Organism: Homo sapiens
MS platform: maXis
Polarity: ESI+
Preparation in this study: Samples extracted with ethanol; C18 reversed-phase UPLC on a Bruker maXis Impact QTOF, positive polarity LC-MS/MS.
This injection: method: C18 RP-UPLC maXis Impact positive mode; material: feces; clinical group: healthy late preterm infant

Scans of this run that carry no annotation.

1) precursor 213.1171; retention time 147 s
211.1492	49
193.1406	119
168.0774	30
167.0750	377
165.1389	43
163.0760	47
155.1110	25
150.0689	49
149.0635	381
147.0459	48
137.0556	28
135.0858	60
123.0472	59
115.0567	57
107.0527	135
106.0412	113
105.0370	999
103.0586	71
97.0778	34
96.0731	33
95.0515	148
91.0556	37
77.0414	67

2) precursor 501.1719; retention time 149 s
501.1726	999
486.1483	9
472.1210	7
471.1257	17
411.1405	7
403.1035	22
370.0790	6
369.1214	8
317.0934	33
315.1062	10
301.0935	14
283.0574	15
277.0796	8
275.0870	9
268.0767	18
261.1190	7
259.0708	7
237.0310	7
229.0762	9
223.0614	7
219.0211	8
209.0849	11
207.0665	6
206.0609	6
192.0465	9
189.0138	9
186.0879	14
185.0864	118
177.0144	13
170.0648	10
155.0378	6
154.0658	15
153.0586	42
128.9912	7
97.0304	7

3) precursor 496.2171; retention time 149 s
403.1034	42
281.1107	38
268.0775	35
267.1288	24
263.0977	31
259.0735	24
251.1313	85
251.1003	41
227.0974	78
209.0871	110
197.0873	89
194.0621	54
186.0888	126
185.0857	999
178.0695	24
170.0578	32
167.0739	25
154.0657	82
153.0592	259
133.0525	43
125.0633	38
115.0413	29
97.0334	40

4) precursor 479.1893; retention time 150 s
311.1195	57
281.1108	329
264.1005	62
263.0973	328
252.1340	135
252.1076	66
251.1329	825
251.1001	353
236.0736	68
235.1034	130
227.0973	666
223.0997	91
221.0853	156
219.1069	88
210.0911	146
209.0864	999
198.0882	121
197.0866	746
195.0714	245
194.0623	765
186.0886	76
185.0860	863
184.0759	62
182.0609	161
181.0915	104
178.0664	261
170.0618	123
168.0780	71
167.0753	483
154.0651	104
153.0590	226
152.0515	58
139.0793	65
133.0525	96
115.0414	132
97.0308	62

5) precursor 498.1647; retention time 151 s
403.1069	29
317.0924	33
281.1079	47
268.0790	45
263.1004	28
259.0735	40
251.1337	30
251.0985	32
237.0370	22
235.1052	27
227.0976	103
209.0854	133
197.0841	85
194.0619	33
186.0897	89
185.0853	999
170.0619	54
167.0751	30
154.0665	54
153.0589	185
133.0534	50
125.0616	21
115.0415	27
97.0297	31
87.0458	33

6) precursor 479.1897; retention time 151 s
407.0711	69
299.1196	73
282.1165	72
281.1082	260
267.1288	74
263.0974	408
251.1337	351
251.0980	244
236.0741	107
235.1029	73
227.0972	500
223.1006	96
221.0855	124
210.0897	97
209.0855	883
204.0839	60
197.0863	999
195.0690	269
194.0628	669
192.0823	81
186.0889	83
185.0854	917
183.0681	65
182.0599	184
181.0899	89
178.0680	259
170.0615	145
167.0746	583
166.0658	90
154.0651	86
153.0583	283
145.0528	59
133.0523	89
115.0432	113
97.0296	71
85.0303	90

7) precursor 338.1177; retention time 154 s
338.1182	999
215.0290	298
177.0509	199
169.0245	294
151.0139	186
149.0162	245
105.0370	402

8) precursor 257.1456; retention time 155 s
237.1736	40
191.1567	74
175.0785	31
167.0273	30
166.0963	40
165.0953	97
163.0808	68
149.0990	32
149.0595	34
149.0143	42
138.0665	47
137.0632	999
135.0461	28
134.0729	38
133.0690	282
131.0059	57
123.0846	30
122.0396	77
121.0666	34
117.0752	32
107.0543	31
105.0726	276
105.0371	77
95.0521	37
91.0574	55

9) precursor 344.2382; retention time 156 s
327.2116	98
306.0566	27
283.1841	34
239.1566	36
195.1247	27
187.0346	24
177.1169	160
164.0827	59
163.0804	542
149.0656	30
134.0954	42
133.0902	688
107.0763	35
106.0407	55
105.0371	645
95.0512	33
90.0659	37
89.0630	999

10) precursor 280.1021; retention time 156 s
280.1022	27
214.1226	35
213.1196	195
206.0463	31
205.0524	60
204.0497	644
186.0386	142
158.0124	24
157.0188	45
156.0160	517
125.0930	91
125.0765	45
124.0905	999
123.0818	32
122.0747	84
120.0590	23
110.0633	58
109.0507	41
108.0476	582
107.0638	20
95.0635	49
93.0576	38
92.0525	338

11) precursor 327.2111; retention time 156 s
325.1715	149
311.2029	86
309.1863	138
267.1784	51
263.1470	76
261.0695	114
239.1453	211
237.1305	93
223.1476	50
221.1314	178
219.1176	48
193.1363	60
191.1207	56
183.1190	60
183.0854	66
177.1158	119
163.1261	117
149.0649	92
135.0863	46
134.0939	50
133.0895	518
107.0741	55
90.0656	47
89.0631	999

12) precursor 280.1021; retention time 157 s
280.1017	26
214.1225	31
213.1198	172
206.0471	25
205.0523	59
204.0497	592
186.0385	125
157.0192	36
156.0161	466
125.0932	89
125.0766	42
124.0905	999
123.0815	34
122.0747	79
120.0589	21
110.0632	60
109.0512	50
108.0476	583
107.0638	24
95.0634	44
93.0574	34
92.0524	374
80.0525	20

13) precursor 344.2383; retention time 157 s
327.2061	60
283.1785	27
261.0752	46
243.0589	49
239.1579	46
177.1170	207
164.0834	127
163.0804	999
134.0922	57
133.0898	538
107.0750	34
106.0392	126
105.0366	977
103.0407	35
89.0628	704
87.0476	28

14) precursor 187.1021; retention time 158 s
151.0799	53
124.0879	49
123.0845	799
105.0729	442
105.0479	139
96.0920	43
95.0881	999
95.0504	98
93.0729	85
91.0589	74
87.0469	51
81.0730	383
79.0569	398
77.0400	55
67.0571	113

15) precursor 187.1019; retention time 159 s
180.0492	43
151.0811	36
124.0872	68
123.0846	618
107.0516	32
105.0721	197
105.0482	64
103.0576	54
97.0652	32
96.0929	54
95.0887	999
95.0524	88
93.0727	74
81.0730	339
81.0393	37
80.0626	48
79.0567	363
67.0568	147

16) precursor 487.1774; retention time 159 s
303.0789	58
302.0855	159
301.0814	999
261.0718	38
241.1481	20
226.0330	26
210.0879	68
209.0844	437
146.0714	20

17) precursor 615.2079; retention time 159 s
339.1200	21
338.1183	184
337.1144	999
301.0811	106

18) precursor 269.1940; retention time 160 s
269.1936	999
267.1703	19
252.1862	127
251.1824	699
225.1653	55
223.1875	52
215.0277	34
208.1618	23
207.1546	219
179.1584	59
153.1051	32
149.0164	16
127.0900	18
109.0773	25
105.0355	33
96.0717	99
95.0631	23

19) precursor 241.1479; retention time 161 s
241.1489	257
163.0722	56
151.0452	57
127.0629	71
126.0582	999
125.0543	55
111.0819	72
107.0872	56
105.0703	62
105.0390	212
91.0596	64
83.0403	53

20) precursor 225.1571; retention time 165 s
223.1541	41
215.0293	65
208.1600	77
207.1554	999
197.0189	47
180.1619	47
179.1587	302
165.1426	23
151.1271	37
149.0643	22
137.1038	23
136.1047	29
123.0961	33
110.0865	24
109.0797	117
107.0865	21
105.0369	58
97.0766	21
96.0708	282
95.0619	78

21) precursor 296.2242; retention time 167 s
296.2246	152
284.2285	63
281.1915	75
280.1805	233
279.1794	999
251.1888	96
238.1860	110
225.1573	55
215.0288	93
207.1540	89
198.1900	48
197.0185	68
186.1544	50
182.1573	94
179.1578	60
167.0828	46
161.1368	58
158.1231	546
156.1441	74
151.0776	56
125.1011	50
123.1206	101
121.1055	76
119.0907	48
116.1102	202
116.0746	200
113.0643	73
112.1159	50
109.0767	69
105.0364	115
98.0998	314
95.0892	62
88.0779	75
87.0474	67
85.0675	64
72.0845	125

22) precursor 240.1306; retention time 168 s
240.1306	319
152.1105	36
149.1010	31
148.0798	29
138.0584	27
135.0842	44
127.0614	61
126.0589	999
123.0853	34
111.0343	136
109.0659	37
105.0377	136
99.0493	37
95.0519	37

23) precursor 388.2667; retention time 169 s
372.2481	30
371.2392	174
327.2094	51
310.1676	23
283.1811	28
239.1533	28
221.1445	48
195.1300	36
177.1174	316
134.0941	55
133.0900	999
131.0750	24
107.0733	39
90.0666	36
89.0630	952
87.0467	39

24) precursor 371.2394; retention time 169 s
369.2071	43
205.0990	44
177.1174	217
149.0623	59
135.0824	31
134.0926	51
133.0899	735
105.0746	30
89.0629	999
87.0470	55

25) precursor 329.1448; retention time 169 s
229.0884	25
209.0638	54
205.0968	26
191.0506	120
181.0635	32
179.0500	83
167.0496	56
163.0569	38
155.0504	91
153.0731	21
151.0528	47
150.0681	37
149.0640	999
148.0451	29
139.0549	69
125.0379	82
105.0363	235
85.0680	21

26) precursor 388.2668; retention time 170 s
372.2437	25
371.2403	117
327.2115	36
283.1897	22
221.1454	35
205.0999	23
177.1174	258
134.0930	29
133.0900	927
107.0765	34
90.0655	47
89.0627	999
87.0480	61

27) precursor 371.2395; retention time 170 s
369.2025	105
353.2167	53
233.0402	54
215.0288	72
201.0663	62
189.0782	92
177.1192	158
174.0637	212
164.0793	54
164.0547	55
160.0469	339
149.0650	122
147.0977	133
133.0899	544
128.0562	234
114.0409	146
99.0465	97
89.0630	999

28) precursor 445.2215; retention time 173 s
443.1659	26
266.1559	136
265.1521	999
248.1460	29
247.1414	229
233.0857	98
229.1289	108
219.1440	38
217.1262	66
211.1176	90
205.1304	36
201.1334	69
199.1174	85
194.0963	43
193.0919	291
189.0972	99
187.1171	106
183.1189	43
175.0803	144
173.1377	40
161.1018	31
159.1227	105
159.0853	114
155.1122	26
149.0997	46
147.0865	79
145.1046	51
143.0930	29
137.0649	33
133.1036	25
131.0904	28
123.0826	57
119.0892	73
111.0476	106
105.0735	43
85.0294	31

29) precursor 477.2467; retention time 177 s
477.2475	999
475.2402	21
387.1463	21
315.1336	26
305.0981	26
295.1257	23
267.1661	42
267.1287	56
265.1505	90
265.0862	20
263.0974	22
249.0739	105
247.0919	19
245.0596	28
233.0853	35
159.0701	21
151.0424	21
137.0636	61

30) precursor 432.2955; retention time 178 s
415.2690	150
371.2400	37
327.2123	25
283.1868	21
239.1577	21
221.1453	55
178.1218	33
177.1180	299
134.0942	60
133.0901	999
131.0746	21
90.0667	42
89.0630	884
87.0472	52

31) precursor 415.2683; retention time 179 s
249.0725	21
241.1132	26
239.1337	26
231.0656	38
216.1309	78
203.1170	43
202.1134	359
177.1186	143
175.1012	21
162.0789	24
159.0712	48
145.0539	95
134.0939	51
133.0899	877
131.0739	30
123.1219	67
115.0420	43
107.0733	27
102.0948	22
99.0469	21
90.0654	40
89.0628	999
87.0489	52
81.0732	22

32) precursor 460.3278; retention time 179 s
460.3302	127
458.2050	49
416.2706	43
415.2686	261
306.1030	96
305.1014	999
305.0317	20
288.0950	26
287.0897	343
283.1859	26
283.1585	38
271.1272	26
251.1017	28
250.0760	38
249.0730	613
247.0935	158
247.0362	24
239.1556	26
232.0651	37
231.0622	432
229.0838	77
221.1477	51
213.0490	94
204.0906	42
203.0833	47
177.1177	244
175.1030	37
157.0910	37
149.0649	35
134.0941	54
133.0898	499
123.0850	25
89.0626	246

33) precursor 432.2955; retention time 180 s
416.2717	31
415.2672	111
371.2388	40
283.1826	39
261.1165	20
249.0755	57
233.0850	25
231.0603	50
225.1167	24
221.1440	52
195.1339	29
177.1183	274
151.0430	37
134.0939	56
133.0903	925
107.0730	35
103.0418	33
90.0669	38
89.0630	999
87.0476	57

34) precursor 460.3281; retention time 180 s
458.2215	54
416.2357	51
415.2686	86
306.1049	141
305.1019	999
287.0900	455
285.1122	70
283.1594	73
277.0735	68
271.1234	114
251.1305	46
251.1021	95
250.0735	62
249.0749	962
247.0928	124
237.0509	50
233.0860	150
231.0610	471
229.0837	61
225.1161	55
215.0297	49
213.0484	139
177.1165	85
149.0663	49
133.0891	311
89.0631	149

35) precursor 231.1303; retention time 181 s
215.0316	60
213.0525	41
197.0151	26
193.0431	66
185.1800	142
184.1756	999
175.0327	55
169.0941	36
169.0191	25
167.1667	36
167.0291	37
166.1653	369
164.1510	33
157.0904	24
157.0239	25
156.1789	96
110.0986	56
105.0365	36
95.0870	76
91.0598	37
83.0888	60
82.0704	30
70.0663	36

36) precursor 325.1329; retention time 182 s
325.1359	122
323.2033	136
323.1568	366
307.2145	86
307.1640	72
307.1199	114
279.1241	114
261.1134	157
221.1358	109
215.0304	101
191.0500	88
189.0754	115
181.0571	149
179.0480	68
175.0923	153
175.0684	90
174.0641	482
164.0576	144
163.0545	91
161.1014	72
160.0477	454
150.0666	79
147.0968	452
146.0676	146
134.0634	297
132.0853	157
128.0573	999
125.0642	96
125.0383	149
119.0901	104
115.0253	82
114.0387	202
109.0720	74
106.0682	146
105.0379	82
100.0416	170

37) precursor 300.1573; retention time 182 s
298.1804	49
281.1984	26
257.2035	95
256.1990	999
249.0693	23
239.1914	68
238.1875	979
231.0619	23
229.0635	97
228.2016	31
228.0657	58
227.0655	427
220.1779	99
214.0389	23
212.0398	50
210.1920	48
202.1166	23
192.1806	37
186.0187	85
185.0276	26
184.0217	290
183.0376	77
167.1141	23
166.1275	30
164.1125	28
149.1000	29
149.0666	26
137.0658	45
121.0703	28
109.1054	31
107.0869	26
95.0525	23
81.0738	64
79.0578	20
72.0856	21

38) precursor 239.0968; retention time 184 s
235.0905	28
222.1750	115
221.1724	999
217.0838	49
199.0720	35
194.1762	22
193.1758	179
163.0802	29
137.1112	30
124.1029	30
123.0947	104
111.0905	26
110.0869	143
109.0790	79
105.0370	95

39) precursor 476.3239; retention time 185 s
476.3227	20
460.3003	40
459.2974	254
415.2699	41
371.2414	24
327.2149	27
283.1814	20
268.1689	24
267.1661	198
265.1731	25
233.0867	50
221.1451	81
181.0568	26
178.1211	46
177.1183	418
175.0999	27
134.0930	70
133.0903	999
131.0756	29
107.0745	21
90.0675	22
89.0631	688
87.0470	32

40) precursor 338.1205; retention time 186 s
338.1209	999
336.2033	263
336.1718	258
323.2058	393
321.1897	344
321.1490	245
320.1978	211
235.0948	336
217.0830	388
197.1355	263
167.0310	234
163.1196	234
151.0427	239
149.0256	206
116.0751	224
